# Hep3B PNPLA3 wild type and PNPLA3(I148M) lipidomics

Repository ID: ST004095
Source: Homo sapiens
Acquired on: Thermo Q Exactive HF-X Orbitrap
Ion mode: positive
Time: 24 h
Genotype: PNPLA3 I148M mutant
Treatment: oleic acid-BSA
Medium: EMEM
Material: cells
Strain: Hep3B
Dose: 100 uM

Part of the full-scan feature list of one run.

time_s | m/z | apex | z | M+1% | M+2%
709 | 753.5488 | 3.9e6 | - | - | -
709 | 757.6248 | 2.9e6 | - | - | -
709 | 1561.1851 | 1.3e6 | - | - | -
709 | 753.2383 | 1.2e6 | - | - | -
709 | 628.4980 | 8.0e5 | - | - | -
710 | 1530.1480 | 2.7e6 | 1 | 89 | 47
710 | 520.5080 | 1.0e6 | - | - | -
710 | 682.5390 | 8.6e5 | - | - | -
710 | 1469.1293 | 7.5e5 | - | - | -
710 | 678.5075 | 6.7e5 | - | - | -
710 | 691.5107 | 6.2e5 | - | - | -
711 | 1499.1744 | 5.2e6 | 1 | 89 | 43
711 | 740.6400 | 1.9e6 | - | - | -
711 | 752.5738 | 1.9e6 | - | - | -
711 | 1505.1333 | 1.4e6 | 1 | 48 | -
711 | 880.5906 | 1.1e6 | - | - | -
711 | 1069.7366 | 1.1e6 | - | - | -
711 | 1497.1525 | 9.6e5 | - | - | -
711 | 792.0633 | 6.3e5 | - | - | -
711 | 856.5837 | 5.9e5 | - | - | -
712 | 753.6749 | 6.8e6 | - | - | -
712 | 1052.7088 | 5.8e6 | 1 | 57 | 23
712 | 1495.1412 | 2.3e6 | - | - | -
712 | 784.6683 | 2.1e6 | - | - | -
712 | 831.5698 | 1.3e6 | - | - | -
712 | 861.6198 | 1.2e6 | - | - | -
712 | 741.6321 | 7.9e5 | - | - | -
713 | 1492.1280 | 1.8e6 | 1 | 85 | 58
713 | 214.3752 | 1.7e6 | - | - | -
713 | 571.5507 | 7.1e5 | - | - | -
714 | 1563.2034 | 1.1e6 | 1 | 73 | -
714 | 688.5199 | 8.4e5 | - | - | -
714 | 468.3888 | 6.4e5 | - | - | -
714 | 828.6217 | 6.2e5 | - | - | -
714 | 684.2025 | 1.2e6 | - | - | -
714 | 1488.0986 | 1.2e6 | 1 | 121 | -
714 | 852.5728 | 1.1e6 | - | - | -
714 | 1527.1159 | 9.9e5 | - | - | -
715 | 830.5659 | 2.2e6 | - | - | -
715 | 570.5467 | 2.2e6 | - | - | -
715 | 743.6043 | 1.8e6 | 1 | 51 | -
715 | 710.5597 | 1.3e6 | - | - | -
715 | 1557.1664 | 1.3e6 | - | - | -
715 | 765.5244 | 1.0e6 | - | - | -
715 | 788.5982 | 9.7e5 | - | - | -
715 | 868.5872 | 8.3e5 | - | - | -
715 | 726.5031 | 6.5e5 | - | - | -
716 | 341.3048 | 3.4e6 | 1 | 28 | -
716 | 750.5803 | 1.8e6 | - | - | -
716 | 807.6361 | 1.5e6 | - | - | -
716 | 1525.1929 | 9.9e5 | 1 | 91 | -
716 | 803.8944 | 7.5e5 | - | - | -
716 | 817.3882 | 7.2e5 | - | - | -
717 | 339.2890 | 8.2e6 | 1 | 34 | -
717 | 601.5183 | 4.5e6 | 1 | 53 | -
717 | 818.6047 | 3.8e6 | 1 | 51 | -
717 | 794.5939 | 3.4e6 | 1 | 28 | -
717 | 1519.1462 | 2.4e6 | 1 | 109 | -
717 | 302.7929 | 7.3e5 | - | - | -
718 | 766.5727 | 7.9e6 | 1 | 58 | -
718 | 820.6074 | 6.8e6 | 1 | 52 | -
718 | 803.5787 | 3.1e6 | 1 | 48 | -
718 | 777.5615 | 2.4e6 | - | - | -
718 | 1508.0700 | 2.1e6 | 1 | 71 | 67
718 | 1512.0964 | 1.8e6 | 1 | 79 | -
718 | 563.5029 | 1.8e6 | 1 | 36 | -
718 | 1556.1629 | 1.5e6 | - | - | -
718 | 1576.1312 | 1.5e6 | - | - | -
718 | 1550.1178 | 1.4e6 | 1 | 105 | 94
718 | 591.5341 | 1.4e6 | - | - | -
718 | 1522.1610 | 1.2e6 | - | - | -
718 | 672.5249 | 8.8e5 | - | - | -
718 | 814.6119 | 8.7e5 | - | - | -
719 | 367.3203 | 5.5e6 | 1 | 25 | -
719 | 1514.1112 | 2.5e6 | 1 | 74 | -
719 | 1524.0968 | 1.1e6 | - | - | -
719 | 1558.0825 | 8.9e5 | 1 | 104 | -
719 | 655.5640 | 6.4e5 | - | - | -
720 | 625.5184 | 7.8e6 | 1 | 45 | -
720 | 818.5684 | 3.4e6 | 1 | 42 | -
720 | 1532.0676 | 2.3e6 | 1 | 76 | -
720 | 1656.1145 | 1.7e6 | 1 | 89 | 73
720 | 932.6194 | 1.1e6 | - | - | -
720 | 778.9000 | 9.3e5 | - | - | -
720 | 1579.1485 | 7.9e5 | - | - | -
721 | 1577.1339 | 1.4e6 | - | - | -
721 | 694.5642 | 7.2e5 | - | - | -
721 | 654.5531 | 6.6e5 | - | - | -
721 | 813.6092 | 5.3e6 | - | - | -
721 | 1534.0811 | 2.9e6 | 1 | 76 | 89
721 | 930.6060 | 2.1e6 | 1 | 54 | -
721 | 911.5614 | 1.7e6 | 1 | 55 | -
721 | 527.4343 | 5.9e5 | - | - | -
722 | 1521.1571 | 1.7e6 | - | - | -
722 | 772.6674 | 1.6e6 | - | - | -
722 | 590.5219 | 1.3e6 | - | - | -
722 | 651.5340 | 1.2e6 | 1 | 49 | -
722 | 703.5408 | 7.1e5 | - | - | -
723 | 793.5929 | 4.5e6 | - | - | -
723 | 1540.1255 | 2.1e6 | 1 | 86 | -
723 | 772.6499 | 1.2e6 | - | - | -
723 | 1560.0966 | 1.2e6 | - | - | -
723 | 1578.1431 | 1.1e6 | - | - | -
723 | 644.4939 | 1.0e6 | - | - | -
723 | 1562.1080 | 9.3e5 | - | - | -
723 | 1580.1566 | 8.7e5 | - | - | -
723 | 1564.1238 | 7.6e5 | - | - | -
724 | 627.5339 | 7.0e6 | 1 | 45 | -
724 | 773.5054 | 7.7e5 | - | - | -
725 | 822.5999 | 7.0e6 | 1 | 52 | 15
725 | 790.5346 | 4.2e6 | 1 | 49 | -
725 | 1498.0815 | 1.3e6 | 1 | 83 | 109
725 | 810.5299 | 1.2e6 | - | - | -
725 | 632.5242 | 1.1e6 | - | - | -
726 | 692.5583 | 4.7e6 | 1 | 44 | -
726 | 589.5183 | 2.7e6 | - | - | -
726 | 772.5178 | 9.7e5 | - | - | -
726 | 752.5197 | 9.5e5 | - | - | -
726 | 1502.1104 | 9.0e5 | 1 | 66 | -
727 | 702.5355 | 1.2e6 | - | - | -
727 | 850.5591 | 8.3e5 | - | - | -
727 | 1313.1064 | 8.3e5 | 1 | 81 | 46
727 | 583.5106 | 7.2e5 | - | - | -
727 | 1306.0631 | 9.9e5 | - | - | -
727 | 700.5269 | 6.8e5 | - | - | -
728 | 576.4746 | 3.6e6 | 1 | 39 | -
728 | 713.6549 | 2.7e6 | 1 | 49 | -
728 | 1125.9784 | 2.0e6 | 1 | 35 | -
728 | 1501.0978 | 1.0e6 | - | - | -
728 | 1522.0810 | 9.9e5 | 1 | 135 | -
728 | 695.6450 | 7.0e5 | - | - | -
728 | 1370.0944 | 5.9e5 | - | - | -
729 | 264.2682 | 5.9e6 | 1 | 23 | -
729 | 502.4978 | 5.7e6 | 1 | 33 | -
729 | 582.5560 | 3.8e6 | 1 | 42 | -
729 | 1076.0304 | 2.9e6 | 1 | 82 | 39
729 | 282.2788 | 1.5e6 | - | - | -
729 | 1332.0786 | 1.0e6 | 1 | 94 | -
729 | 1635.5253 | 8.8e5 | 1 | 134 | -
729 | 1486.0790 | 7.3e5 | - | - | -
729 | 246.1009 | 7.2e5 | - | - | -
730 | 613.5184 | 4.6e6 | 1 | 39 | -
730 | 570.4570 | 1.9e6 | - | - | -
730 | 1113.9877 | 9.6e5 | 1 | 58 | -
730 | 865.5770 | 7.3e5 | - | - | -
730 | 1293.0515 | 6.1e5 | - | - | -
731 | 890.6553 | 1.5e6 | 1 | 60 | -
731 | 902.8172 | 1.4e6 | - | - | -
731 | 707.6047 | 1.2e6 | 1 | 58 | -
731 | 666.6581 | 9.9e5 | - | - | -
731 | 628.4988 | 9.6e5 | - | - | -
731 | 848.6168 | 8.5e5 | - | - | -
731 | 565.5188 | 7.3e5 | - | - | -
731 | 468.3891 | 6.1e5 | - | - | -
731 | 659.5130 | 5.9e5 | - | - | -
732 | 1124.9752 | 2.1e6 | - | - | -
732 | 668.6169 | 1.1e6 | - | - | -
732 | 693.6861 | 7.6e5 | - | - | -
733 | 776.5450 | 5.8e6 | 1 | 45 | 16
733 | 582.5089 | 1.3e6 | - | - | -
733 | 864.5732 | 1.1e6 | - | - | -
733 | 802.5602 | 9.5e5 | - | - | -
733 | 1078.7253 | 8.0e5 | 1 | 86 | -
734 | 658.5401 | 3.0e6 | 1 | 41 | -
734 | 886.6318 | 1.3e6 | - | - | -
734 | 679.4692 | 8.4e5 | - | - | -
734 | 836.5436 | 3.6e6 | 1 | 50 | -
734 | 918.6057 | 3.3e6 | 1 | 38 | 21
734 | 641.5497 | 2.5e6 | 1 | 37 | -
734 | 665.6545 | 2.0e6 | - | - | -
734 | 663.4944 | 1.2e6 | 1 | 49 | -
734 | 540.4466 | 1.0e6 | - | - | -
734 | 311.2576 | 8.3e5 | - | - | -
734 | 641.5153 | 6.3e5 | - | - | -
735 | 838.5583 | 7.1e6 | 1 | 52 | -
735 | 719.6084 | 1.3e6 | 1 | 45 | -
735 | 901.5784 | 1.0e6 | - | - | -
735 | 810.5308 | 9.1e5 | - | - | -
735 | 684.6110 | 8.5e5 | - | - | -
735 | 849.6201 | 6.1e5 | - | - | -
735 | 810.5480 | 6.0e5 | - | - | -
736 | 685.6235 | 8.2e6 | - | - | -
737 | 887.6350 | 8.4e5 | - | - | -
738 | 681.6500 | 4.8e6 | 1 | 52 | -
738 | 496.4202 | 7.9e5 | - | - | -
738 | 743.5768 | 7.0e5 | - | - | -
738 | 438.3785 | 6.7e5 | - | - | -
739 | 844.5842 | 2.6e6 | 1 | 52 | -
739 | 591.5341 | 2.3e6 | 1 | 43 | 14
739 | 657.5922 | 1.1e6 | - | - | -
739 | 702.6511 | 1.1e6 | - | - | -
739 | 227.0700 | 1.0e6 | - | - | -
739 | 561.4484 | 8.1e5 | - | - | -
739 | 666.6009 | 8.0e5 | - | - | -
740 | 686.6270 | 4.2e6 | 1 | 31 | -
740 | 614.4833 | 1.9e6 | 1 | 36 | -
740 | 274.2737 | 1.5e6 | - | - | -
740 | 729.6599 | 1.1e6 | - | - | -
740 | 556.4414 | 1.1e6 | - | - | -
740 | 821.5840 | 8.7e5 | - | - | -
